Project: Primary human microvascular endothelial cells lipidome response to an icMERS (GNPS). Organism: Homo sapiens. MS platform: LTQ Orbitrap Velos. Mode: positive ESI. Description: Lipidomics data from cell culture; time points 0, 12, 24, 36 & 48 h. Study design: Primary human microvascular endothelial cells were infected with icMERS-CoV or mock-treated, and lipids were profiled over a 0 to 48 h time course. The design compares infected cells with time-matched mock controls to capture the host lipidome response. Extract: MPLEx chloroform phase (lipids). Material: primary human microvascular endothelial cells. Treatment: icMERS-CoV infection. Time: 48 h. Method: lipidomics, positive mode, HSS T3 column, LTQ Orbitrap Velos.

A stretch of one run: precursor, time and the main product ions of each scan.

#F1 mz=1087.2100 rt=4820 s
239.1585; 3 / 433.6530; 5 / 522.8371; 4 / 560.8353; 6 / 563.5109; 7 / 578.5042; 4 / 655.5060; 7 / 799.8482; 5 / 863.5815; 7 / 867.7052; 3 / 886.8855; 6 / 925.8761; 8 / 980.3517; 4 / 994.9797; 8 / 1008.3649; 3 / 1018.0227; 5 / 1032.2656; 6 / 1051.6987; 7 / 1052.4290; 11 / 1069.0109; 20 / 1070.3226; 100 / 1087.2211; 66

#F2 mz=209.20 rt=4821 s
139.1392; 6 / 149.0020; 100 / 167.0464; 51 / 167.9849; 2 / 190.1003; 5 / 191.0396; 78 / 192.0717; 2

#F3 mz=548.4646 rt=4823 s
118.1120; 9 / 237.2446; 9 / 253.0918; 17 / 289.1937; 9 / 305.1839; 12 / 325.8562; 12 / 355.3831; 8 / 409.1870; 14 / 417.1960; 12 / 418.1997; 19 / 445.1193; 9 / 475.5393; 11 / 485.4213; 8 / 489.2866; 12 / 490.4366; 90 / 513.2188; 10 / 520.4296; 11 / 525.8385; 16 / 529.0170; 9 / 530.4749; 96 / 531.4777; 100 / 532.3210; 29

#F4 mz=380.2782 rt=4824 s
109.1004; 4 / 143.1384; 6 / 236.2354; 10 / 237.2724; 5 / 262.3291; 5 / 266.1986; 7 / 274.1078; 7 / 279.1978; 6 / 288.2944; 5 / 292.7151; 6 / 296.2258; 10 / 301.1079; 7 / 320.9969; 30 / 322.0576; 23 / 324.2472; 12 / 325.2058; 9 / 334.3108; 11 / 338.1339; 10 / 349.3773; 10 / 351.2034; 6 / 362.4261; 100 / 363.4349; 59

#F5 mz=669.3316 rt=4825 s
165.2083; 1 / 255.2429; 1 / 262.1677; 2 / 283.2449; 2 / 295.2782; 57 / 296.1705; 2 / 320.2550; 1 / 340.0452; 27 / 412.0911; 1 / 524.7266; 1 / 534.9078; 3 / 550.8453; 5 / 552.7757; 29 / 566.9886; 2 / 585.7504; 1 / 606.7662; 1 / 609.2991; 2 / 611.4792; 1 / 651.1354; 12 / 652.3501; 100 / 654.3969; 1 / 660.6127; 3

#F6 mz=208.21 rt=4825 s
100.1115; 100 / 182.1888; 55

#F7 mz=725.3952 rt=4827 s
151.1839; 3 / 251.3140; 3 / 340.0070; 19 / 351.3112; 70 / 361.2992; 6 / 362.3179; 8 / 364.4131; 4 / 365.3445; 10 / 375.3237; 3 / 469.3604; 3 / 580.6222; 9 / 594.8926; 4 / 608.7739; 100 / 627.5751; 8 / 630.0494; 3 / 664.5848; 3 / 665.5978; 3 / 666.5538; 9 / 667.5470; 6 / 698.4046; 3 / 707.0969; 10 / 708.1031; 50

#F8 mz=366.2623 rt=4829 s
88.0768; 19 / 106.1400; 14 / 126.9570; 6 / 154.1670; 5 / 170.0668; 8 / 183.0908; 7 / 195.1581; 15 / 212.0854; 9 / 272.1918; 8 / 277.1711; 7 / 279.0813; 9 / 306.3656; 42 / 307.1944; 17 / 309.0994; 100 / 310.3101; 10 / 325.0168; 24 / 331.3376; 22 / 340.1429; 82 / 348.2581; 55 / 349.1665; 55 / 350.3586; 32 / 357.9561; 10

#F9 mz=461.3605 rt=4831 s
85.1101; 42 / 99.1075; 49 / 113.1498; 12 / 141.1236; 84 / 149.0175; 9 / 155.1557; 64 / 167.1210; 4 / 287.7902; 3 / 289.1210; 100 / 289.7619; 1 / 301.1985; 2 / 303.3225; 80 / 307.1958; 42 / 321.2381; 31 / 369.2624; 1 / 385.3869; 1 / 403.3440; 4 / 415.4219; 1 / 443.2785; 8 / 444.2513; 2

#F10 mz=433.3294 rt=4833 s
127.0923; 72 / 141.1624; 82 / 149.0589; 31 / 275.1310; 100 / 287.3333; 1 / 289.1174; 100 / 289.7887; 2 / 293.2104; 28 / 303.2399; 1 / 306.3136; 1 / 307.2145; 25 / 318.9739; 2 / 320.9594; 10 / 322.9826; 4 / 345.0785; 2 / 370.0623; 1 / 373.0390; 2 / 375.1143; 2 / 415.2808; 8 / 416.3982; 10 / 417.4735; 2 / 425.2852; 2

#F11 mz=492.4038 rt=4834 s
179.1334; 8 / 181.1592; 13 / 229.0705; 12 / 230.1703; 8 / 278.1622; 11 / 282.2361; 8 / 292.0293; 9 / 363.2310; 10 / 364.3639; 14 / 380.4330; 15 / 391.3640; 12 / 397.4362; 8 / 416.2611; 18 / 432.3052; 43 / 434.3410; 53 / 436.3457; 11 / 447.3781; 86 / 457.1184; 7 / 474.4846; 100 / 475.5455; 85 / 476.2857; 14 / 483.8940; 8

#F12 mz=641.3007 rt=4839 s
267.2174; 79 / 283.3067; 6 / 296.9224; 2 / 311.2409; 5 / 312.2494; 4 / 339.9524; 34 / 435.1653; 3 / 493.2000; 5 / 495.1197; 4 / 511.0494; 3 / 511.7505; 4 / 524.6877; 21 / 542.3489; 4 / 565.2513; 4 / 578.7393; 4 / 580.7930; 3 / 585.5844; 3 / 605.5629; 5 / 621.5460; 5 / 622.7377; 17 / 623.6802; 68 / 624.3309; 100

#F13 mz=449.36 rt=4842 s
85.0266; 40 / 86.0844; 13 / 99.1051; 35 / 100.1272; 18 / 141.1531; 100 / 142.1187; 73 / 143.1778; 22 / 149.0222; 4 / 150.1737; 5 / 289.1404; 41 / 290.2105; 89 / 291.2100; 100 / 293.1195; 5 / 307.3201; 4 / 308.2317; 31 / 309.1857; 35 / 369.2635; 3 / 389.3969; 3 / 391.3451; 3 / 413.9334; 4 / 431.4210; 23 / 433.1898; 3

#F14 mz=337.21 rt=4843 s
99.1319; 8 / 123.0980; 5 / 151.1586; 6 / 163.1795; 4 / 170.1854; 5 / 175.0648; 6 / 178.1782; 6 / 201.1849; 14 / 203.1169; 7 / 221.1342; 3 / 237.2714; 19 / 267.2831; 5 / 277.2679; 22 / 279.1931; 5 / 281.0232; 3 / 294.3402; 8 / 295.3530; 14 / 301.2311; 10 / 302.3225; 5 / 309.2579; 6 / 319.3717; 100 / 320.2193; 16

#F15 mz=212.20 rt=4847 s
83.0592; 6 / 100.1393; 63 / 123.1201; 38 / 125.1501; 5 / 126.1421; 36 / 127.1205; 3 / 135.1808; 20 / 136.1356; 15 / 141.1487; 100 / 142.1629; 16 / 151.1782; 3 / 152.0120; 65 / 153.1651; 60 / 155.1163; 48 / 166.1547; 65 / 170.2164; 8 / 171.1687; 18 / 183.1541; 28 / 188.9120; 3 / 194.1892; 44 / 195.1121; 56

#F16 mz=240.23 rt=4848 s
71.0500; 5 / 136.1783; 5 / 138.1515; 3 / 141.0916; 19 / 154.1817; 23 / 167.2035; 4 / 179.2239; 10 / 180.1859; 79 / 180.9900; 57 / 181.9944; 100 / 183.1777; 15 / 184.0787; 4 / 196.2109; 5 / 204.1980; 7 / 206.2168; 10 / 207.2264; 17 / 208.1803; 5 / 212.1486; 5 / 213.2039; 4 / 222.2073; 58 / 223.2690; 56 / 234.0431; 5

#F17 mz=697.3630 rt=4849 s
152.9492; 3 / 223.2592; 3 / 305.3795; 10 / 311.3634; 12 / 323.2282; 65 / 340.0218; 18 / 371.8439; 4 / 381.1252; 2 / 449.1292; 3 / 550.6272; 2 / 552.6133; 5 / 566.7879; 4 / 580.6906; 27 / 599.6816; 4 / 610.5339; 4 / 623.4616; 3 / 631.4605; 3 / 637.6018; 3 / 639.7368; 3 / 675.0214; 3 / 678.5246; 14 / 680.1191; 100

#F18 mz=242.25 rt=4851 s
142.1037; 7 / 152.1857; 2 / 156.1558; 8 / 169.1332; 4 / 182.0893; 100 / 183.1181; 29 / 184.2224; 94 / 184.9411; 2 / 196.2234; 24 / 198.1862; 1 / 198.9616; 1 / 200.0430; 5 / 200.9708; 2 / 207.1515; 1 / 213.2386; 4 / 214.2436; 4 / 220.9352; 2 / 225.2261; 14

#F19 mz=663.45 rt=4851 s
439.2036; 5 / 495.2637; 74 / 551.3266; 100 / 607.3888; 51 / 663.4509; 12

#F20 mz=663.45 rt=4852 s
352.4272; 2 / 551.3591; 14 / 607.3917; 100 / 646.7780; 17

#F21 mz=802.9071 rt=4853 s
802.5507; 1 / 802.6171; 1 / 802.9080; 100 / 803.1388; 1 / 803.2021; 1 / 803.2689; 1 / 803.3394; 1

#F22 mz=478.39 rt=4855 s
102.1274; 11 / 160.0085; 2 / 167.9929; 13 / 263.9024; 3 / 304.9032; 22 / 322.9134; 21 / 353.3356; 3 / 360.8379; 25 / 418.8562; 4 / 419.8513; 100 / 460.2279; 3

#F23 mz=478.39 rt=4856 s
123.1540; 12 / 168.1638; 13 / 209.1634; 7 / 325.2582; 10 / 327.3820; 8 / 338.2819; 8 / 360.7036; 11 / 392.4479; 6 / 396.4133; 8 / 407.1619; 10 / 421.3018; 15 / 433.4020; 26 / 435.2786; 9 / 437.1357; 11 / 442.5269; 19 / 443.4662; 9 / 446.3504; 8 / 451.5301; 6 / 460.3844; 100 / 461.3407; 79 / 462.4314; 9 / 464.4319; 8

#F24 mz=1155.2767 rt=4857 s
289.2058; 8 / 293.3287; 20 / 309.3260; 11 / 440.2719; 44 / 479.7079; 22 / 522.3931; 10 / 629.8560; 30 / 643.3268; 15 / 647.7892; 17 / 717.9232; 15 / 888.9905; 12 / 897.9028; 17 / 1023.5322; 13 / 1053.0555; 6 / 1055.6226; 37 / 1069.4281; 17 / 1092.2705; 7 / 1099.2444; 12 / 1109.7194; 31 / 1120.1903; 13 / 1137.2366; 100 / 1138.3060; 52

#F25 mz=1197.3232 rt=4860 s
283.3432; 20 / 349.6970; 21 / 356.7391; 33 / 533.3000; 18 / 546.8787; 13 / 564.9803; 20 / 759.9796; 15 / 860.5381; 23 / 888.3467; 15 / 901.8519; 17 / 908.7090; 13 / 930.9785; 22 / 1043.1863; 21 / 1082.4606; 34 / 1084.1952; 14 / 1116.1162; 13 / 1136.8932; 24 / 1151.2697; 20 / 1167.4622; 28 / 1169.6598; 13 / 1179.2540; 100 / 1180.3981; 92

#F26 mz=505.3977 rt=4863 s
269.2343; 10 / 340.9462; 8 / 343.0176; 10 / 345.4165; 8 / 376.1053; 11 / 402.4458; 8 / 403.4556; 13 / 420.3351; 8 / 431.4436; 11 / 432.4842; 9 / 447.4217; 18 / 449.9796; 19 / 459.4707; 24 / 466.4242; 8 / 470.2741; 11 / 474.3661; 9 / 478.5550; 12 / 487.5357; 100 / 488.4427; 51 / 489.2693; 8 / 496.7852; 20 / 497.5662; 29

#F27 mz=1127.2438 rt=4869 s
311.2964; 5 / 412.4878; 5 / 463.8251; 5 / 503.5985; 5 / 774.9251; 5 / 791.9476; 5 / 847.1016; 5 / 956.1161; 12 / 998.2519; 9 / 1003.4898; 5 / 1005.4393; 11 / 1025.9828; 6 / 1067.4360; 11 / 1069.2468; 8 / 1070.2202; 6 / 1081.3248; 8 / 1085.3782; 6 / 1091.4972; 7 / 1092.5212; 5 / 1109.3513; 49 / 1110.3545; 100 / 1111.0464; 11

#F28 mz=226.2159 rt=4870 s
58.0783; 32 / 69.0006; 3 / 86.1156; 56 / 123.1523; 21 / 126.1008; 10 / 127.0708; 12 / 137.1530; 9 / 138.1068; 8 / 166.1983; 100 / 170.2108; 8 / 184.9261; 50 / 186.1143; 24 / 203.1326; 4 / 210.1753; 9 / 211.2376; 3

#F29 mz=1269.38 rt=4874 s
1216.5569; 1 / 1234.6362; 1 / 1251.8979; 10 / 1252.5687; 100 / 1253.4095; 1

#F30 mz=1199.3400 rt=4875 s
503.5289; 19 / 624.6887; 11 / 758.5522; 17 / 779.0260; 7 / 794.8571; 100 / 835.9178; 40 / 851.5989; 23 / 889.6729; 12 / 931.9603; 18 / 933.0223; 24 / 947.6180; 21 / 995.2183; 40 / 1085.0806; 20 / 1116.2585; 31 / 1136.2582; 23 / 1152.4635; 50 / 1158.1267; 27 / 1162.1801; 19 / 1163.8030; 15 / 1181.5112; 39 / 1182.3413; 97

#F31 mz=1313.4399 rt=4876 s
599.5459; 5 / 710.1909; 8 / 754.0057; 5 / 841.9471; 7 / 864.8379; 7 / 911.9284; 4 / 977.9887; 4 / 984.8392; 5 / 1185.3602; 5 / 1253.3524; 5 / 1254.5122; 5 / 1260.5259; 5 / 1263.3622; 5 / 1277.3102; 28 / 1278.5422; 20 / 1294.9758; 14 / 1295.5865; 100 / 1296.5209; 57 / 1297.4060; 5 / 1302.4531; 5 / 1309.4095; 6 / 1311.4910; 4

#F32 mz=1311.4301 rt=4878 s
507.4515; 3 / 747.9756; 5 / 770.9730; 4 / 931.5701; 8 / 1000.2260; 4 / 1030.6592; 3 / 1108.4465; 3 / 1138.1395; 4 / 1143.3768; 3 / 1224.4552; 8 / 1252.1732; 5 / 1255.5643; 5 / 1259.9792; 4 / 1264.2496; 5 / 1268.0718; 6 / 1274.3708; 7 / 1276.5067; 20 / 1280.2041; 6 / 1284.7651; 4 / 1293.5237; 20 / 1294.5149; 100 / 1309.3700; 6

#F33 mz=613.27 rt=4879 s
256.2487; 3 / 332.3232; 4 / 340.0462; 25 / 356.1931; 9 / 357.2573; 6 / 358.1815; 8 / 364.2392; 2 / 385.4488; 3 / 431.2127; 2 / 496.8436; 4 / 514.4467; 3 / 535.5816; 2 / 550.7723; 3 / 555.2662; 11 / 557.6475; 4 / 560.4839; 2 / 570.3123; 2 / 577.0845; 2 / 595.1231; 14 / 596.2346; 100 / 604.4849; 6 / 605.1509; 5

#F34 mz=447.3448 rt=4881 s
83.1039; 2 / 99.1081; 20 / 141.1235; 82 / 149.0049; 6 / 167.1185; 1 / 286.7096; 1 / 289.1169; 100 / 307.1902; 31

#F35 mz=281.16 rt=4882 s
109.0657; 10 / 149.0231; 91 / 150.0261; 100 / 151.0279; 86 / 164.1524; 10 / 175.8878; 9 / 178.8776; 10 / 208.8084; 9 / 235.8202; 10 / 265.7147; 10

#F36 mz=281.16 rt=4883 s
141.1496; 1 / 149.1440; 6 / 150.0932; 9 / 151.1449; 18 / 165.0296; 2 / 169.1381; 1 / 182.2322; 2 / 197.2335; 1 / 199.1408; 2 / 204.9885; 27 / 206.1003; 49 / 207.0928; 100 / 221.2166; 1 / 225.2407; 1 / 235.1474; 2 / 245.2213; 3 / 253.0379; 3 / 263.2780; 16 / 264.1877; 9

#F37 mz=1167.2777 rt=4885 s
519.9235; 7 / 535.5353; 6 / 574.1021; 9 / 594.6990; 10 / 730.0117; 18 / 788.9203; 14 / 799.1564; 13 / 857.0117; 8 / 898.9727; 16 / 911.1839; 8 / 927.4356; 10 / 1079.1117; 36 / 1091.3301; 7 / 1093.3925; 11 / 1097.2330; 13 / 1110.2892; 21 / 1123.2948; 13 / 1125.2800; 24 / 1132.3473; 60 / 1147.4081; 9 / 1149.1941; 88 / 1150.3022; 100

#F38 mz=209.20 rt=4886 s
139.1566; 13 / 148.9811; 100 / 153.1748; 2 / 167.0035; 62 / 190.9825; 84

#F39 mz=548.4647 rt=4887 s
265.2423; 11 / 289.2875; 14 / 296.3243; 9 / 306.1935; 14 / 313.2273; 17 / 324.2416; 13 / 380.2518; 16 / 404.3425; 10 / 409.0873; 20 / 436.4166; 17 / 459.2387; 14 / 461.4211; 23 / 475.4998; 10 / 489.2300; 15 / 490.3229; 100 / 491.3069; 29 / 492.3653; 10 / 512.2784; 15 / 530.4331; 54 / 531.4424; 77 / 539.1671; 16 / 540.0165; 12

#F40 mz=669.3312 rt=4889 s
209.2351; 2 / 277.3181; 10 / 295.3523; 69 / 302.3448; 2 / 340.0236; 31 / 340.6898; 2 / 377.8406; 2 / 479.6733; 2 / 501.5363; 2 / 536.1657; 2 / 538.6627; 2 / 550.9514; 3 / 552.1486; 5 / 552.8286; 29 / 566.8137; 3 / 583.6028; 2 / 611.5691; 2 / 631.1290; 2 / 650.3211; 7 / 651.3016; 18 / 652.3223; 100 / 652.9449; 5

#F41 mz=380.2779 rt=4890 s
86.0374; 8 / 99.1103; 4 / 137.0551; 7 / 169.1851; 7 / 208.1540; 7 / 226.0249; 11 / 266.1935; 9 / 295.2130; 3 / 306.2071; 4 / 307.1817; 22 / 309.2689; 5 / 320.3565; 38 / 321.2777; 60 / 322.2678; 12 / 324.2398; 8 / 324.9659; 14 / 334.7879; 12 / 338.3790; 12 / 345.3303; 29 / 362.3468; 100 / 363.3257; 98 / 374.1381; 3

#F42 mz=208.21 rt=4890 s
100.1114; 100 / 139.1226; 47 / 182.1902; 42

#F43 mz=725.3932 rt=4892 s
333.3401; 25 / 340.0618; 15 / 351.3700; 80 / 364.3090; 8 / 454.4565; 6 / 466.4827; 3 / 577.7642; 4 / 582.6945; 3 / 594.8481; 7 / 608.7847; 100 / 627.6694; 9 / 637.8199; 4 / 638.6306; 3 / 651.4633; 3 / 662.9365; 5 / 663.6821; 4 / 666.6644; 7 / 667.5806; 6 / 706.6835; 14 / 707.7626; 19 / 708.4496; 55 / 717.1902; 12

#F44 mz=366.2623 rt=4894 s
185.1722; 23 / 189.1435; 10 / 198.2467; 11 / 227.2303; 14 / 265.0884; 8 / 279.0691; 7 / 285.0699; 10 / 289.3526; 9 / 291.2873; 10 / 308.2461; 30 / 309.1026; 87 / 311.2018; 7 / 320.3811; 16 / 322.3601; 52 / 324.2329; 8 / 334.2751; 8 / 338.3023; 10 / 340.0783; 26 / 348.4120; 100 / 349.4141; 63 / 358.4441; 8 / 363.1272; 7

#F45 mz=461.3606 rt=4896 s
83.0797; 7 / 85.0785; 39 / 99.0843; 42 / 113.1383; 6 / 141.1130; 72 / 149.0707; 10 / 155.0844; 68 / 167.0204; 4 / 287.1498; 3 / 289.1201; 100 / 301.8003; 3 / 303.1253; 80 / 307.2209; 42 / 321.1948; 32 / 329.1820; 1 / 401.1527; 2 / 403.2092; 4 / 425.9994; 2 / 443.3943; 5 / 452.0714; 1

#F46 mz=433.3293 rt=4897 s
99.0920; 20 / 127.1107; 59 / 141.1264; 69 / 148.9677; 28 / 167.0374; 3 / 210.8456; 2 / 228.9534; 2 / 233.2863; 1 / 272.8575; 2 / 275.0629; 100 / 289.1391; 77 / 293.1176; 29 / 293.7221; 2 / 307.1906; 21 / 320.9832; 7 / 322.9471; 5 / 373.3552; 3 / 375.1722; 3 / 415.3823; 10 / 416.2735; 3 / 424.9427; 1

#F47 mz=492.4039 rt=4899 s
168.1266; 12 / 200.0888; 14 / 205.1644; 9 / 208.1611; 9 / 311.2614; 11 / 325.3044; 11 / 360.3113; 9 / 371.4491; 9 / 414.1630; 12 / 432.6798; 14 / 433.3772; 10 / 434.3881; 36 / 435.4971; 25 / 436.4143; 9 / 447.3607; 100 / 448.6619; 10 / 450.1695; 17 / 460.0776; 31 / 465.3539; 12 / 474.3743; 77 / 475.2082; 53 / 483.8382; 58

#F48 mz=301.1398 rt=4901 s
129.0909; 18 / 140.8726; 20 / 159.1184; 10 / 165.2034; 9 / 171.1611; 9 / 179.1791; 11 / 185.0703; 7 / 186.0956; 13 / 201.0465; 17 / 216.2122; 9 / 231.1142; 11 / 240.9660; 26 / 242.1071; 8 / 245.2171; 79 / 255.9823; 8 / 257.1157; 12 / 272.1987; 13 / 273.2728; 55 / 283.3069; 100 / 284.2021; 22

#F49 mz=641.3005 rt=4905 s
137.1698; 1 / 153.1242; 4 / 249.1569; 2 / 267.3073; 64 / 283.2455; 3 / 313.2079; 2 / 340.0782; 23 / 354.2820; 2 / 440.3575; 2 / 441.3995; 5 / 455.4202; 3 / 468.6690; 2 / 485.0954; 2 / 524.6285; 11 / 552.9598; 3 / 581.3721; 3 / 582.4672; 2 / 583.5941; 4 / 621.7999; 6 / 622.7920; 15 / 624.2486; 100 / 633.1752; 2

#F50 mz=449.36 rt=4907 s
86.0601; 16 / 100.1200; 16 / 141.1018; 87 / 142.1175; 70 / 149.0703; 7 / 150.0938; 4 / 253.2517; 5 / 289.2049; 31 / 290.1980; 75 / 291.2542; 100 / 307.3669; 7 / 308.2555; 38 / 309.2704; 36 / 365.3498; 3 / 371.2912; 3 / 390.4129; 2 / 391.2587; 11 / 408.3432; 3 / 414.4388; 3 / 431.4103; 10 / 432.2555; 4 / 433.1941; 6

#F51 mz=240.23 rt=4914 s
72.0564; 47 / 136.1255; 5 / 138.1805; 4 / 141.1404; 23 / 152.0369; 6 / 155.1298; 6 / 164.1707; 29 / 168.1558; 6 / 169.2012; 51 / 180.1572; 60 / 181.1363; 100 / 182.0687; 100 / 194.2356; 60 / 197.0666; 5 / 198.0219; 13 / 206.2379; 8 / 207.2253; 13 / 212.1768; 8 / 213.1788; 5 / 222.2472; 50 / 223.2259; 71 / 224.2362; 6

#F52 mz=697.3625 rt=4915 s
221.2573; 3 / 311.2761; 9 / 312.3121; 5 / 323.3049; 100 / 340.1940; 19 / 341.3465; 3 / 440.4093; 3 / 538.7505; 3 / 552.6968; 8 / 566.6122; 5 / 580.7623; 38 / 585.4683; 3 / 599.5686; 9 / 607.9606; 3 / 615.9098; 3 / 637.4645; 2 / 641.4175; 4 / 669.3592; 4 / 678.7729; 9 / 679.7900; 45 / 680.4583; 94 / 689.1851; 3

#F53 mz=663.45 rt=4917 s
551.3961; 15 / 607.4504; 100 / 646.8216; 7

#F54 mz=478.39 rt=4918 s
93.0498; 2 / 102.1275; 9 / 167.9931; 11 / 247.1905; 2 / 263.8973; 3 / 294.7177; 2 / 303.3015; 2 / 304.9028; 18 / 322.9141; 19 / 354.0644; 2 / 360.8386; 23 / 418.8565; 5 / 419.8512; 100

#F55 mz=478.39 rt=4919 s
165.1121; 12 / 167.9425; 8 / 194.1642; 6 / 220.1454; 5 / 224.1419; 5 / 244.1296; 7 / 281.1506; 5 / 337.3633; 6 / 356.3416; 5 / 367.3156; 6 / 380.4397; 5 / 390.4130; 7 / 403.3575; 9 / 404.7566; 9 / 418.9897; 37 / 420.2949; 21 / 433.3462; 8 / 435.4477; 7 / 437.3133; 10 / 446.3419; 9 / 460.3216; 100 / 461.3523; 62

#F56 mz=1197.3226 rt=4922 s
397.2296; 20 / 428.1807; 13 / 626.7604; 44 / 771.7115; 12 / 813.9285; 25 / 911.5540; 39 / 923.6868; 17 / 959.1987; 11 / 969.7733; 21 / 976.9453; 63 / 980.8597; 85 / 993.1356; 28 / 1022.0726; 57 / 1067.9584; 32 / 1070.2100; 31 / 1123.6224; 29 / 1162.5354; 27 / 1167.4224; 40 / 1173.2483; 27 / 1178.8124; 17 / 1179.4138; 100 / 1180.2847; 70

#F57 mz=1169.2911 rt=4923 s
425.3632; 26 / 533.0530; 18 / 688.7673; 21 / 716.8997; 28 / 776.7816; 45 / 828.7643; 11 / 869.8121; 39 / 985.2053; 26 / 1068.6180; 18 / 1070.9598; 19 / 1083.5530; 27 / 1134.3042; 72 / 1139.0503; 18 / 1151.2383; 100 / 1152.3915; 84

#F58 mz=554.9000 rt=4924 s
196.0889; 3 / 270.1140; 5 / 282.2690; 4 / 354.3944; 6 / 355.4198; 4 / 381.3448; 3 / 468.6657; 3 / 494.3353; 4 / 496.3436; 5 / 536.6306; 37 / 537.8526; 100 / 538.9518; 3

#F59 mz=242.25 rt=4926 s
98.1368; 5 / 102.1336; 2 / 125.0385; 4 / 145.1499; 4 / 152.1054; 3 / 154.1659; 7 / 156.1829; 11 / 159.1345; 7 / 160.1116; 6 / 165.0527; 2 / 166.9485; 6 / 181.9547; 100 / 183.0555; 24 / 185.2378; 2 / 194.7753; 3 / 196.2312; 63 / 198.0034; 3 / 200.1992; 18 / 201.1958; 6 / 201.9657; 3 / 214.2028; 7 / 225.2052; 16

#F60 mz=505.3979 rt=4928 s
121.1091; 7 / 162.1078; 7 / 182.1850; 9 / 215.1570; 7 / 254.8346; 7 / 257.1020; 15 / 270.2649; 7 / 282.9924; 14 / 285.0834; 10 / 305.3466; 9 / 360.4177; 8 / 393.2023; 16 / 445.4357; 22 / 447.1949; 27 / 463.2155; 10 / 469.4879; 13 / 472.2274; 18 / 473.4521; 15 / 487.5739; 100 / 488.4582; 15 / 489.2057; 15 / 497.1971; 89

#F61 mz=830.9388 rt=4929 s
184.0732; 1 / 830.9398; 100

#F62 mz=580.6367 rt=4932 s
296.3387; 16 / 302.2137; 8 / 312.3365; 11 / 562.7445; 100 / 563.7744; 71

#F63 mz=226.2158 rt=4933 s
58.0023; 8 / 71.0825; 1 / 86.1196; 24 / 98.1299; 2 / 123.1184; 14 / 125.1158; 1 / 127.0641; 5 / 140.1698; 24 / 156.9519; 1 / 167.1905; 32 / 168.1665; 10 / 169.2117; 28 / 179.2212; 6 / 180.1715; 60 / 185.0816; 11 / 186.0326; 10 / 191.2430; 3 / 194.2165; 2 / 208.2426; 100 / 209.2331; 44
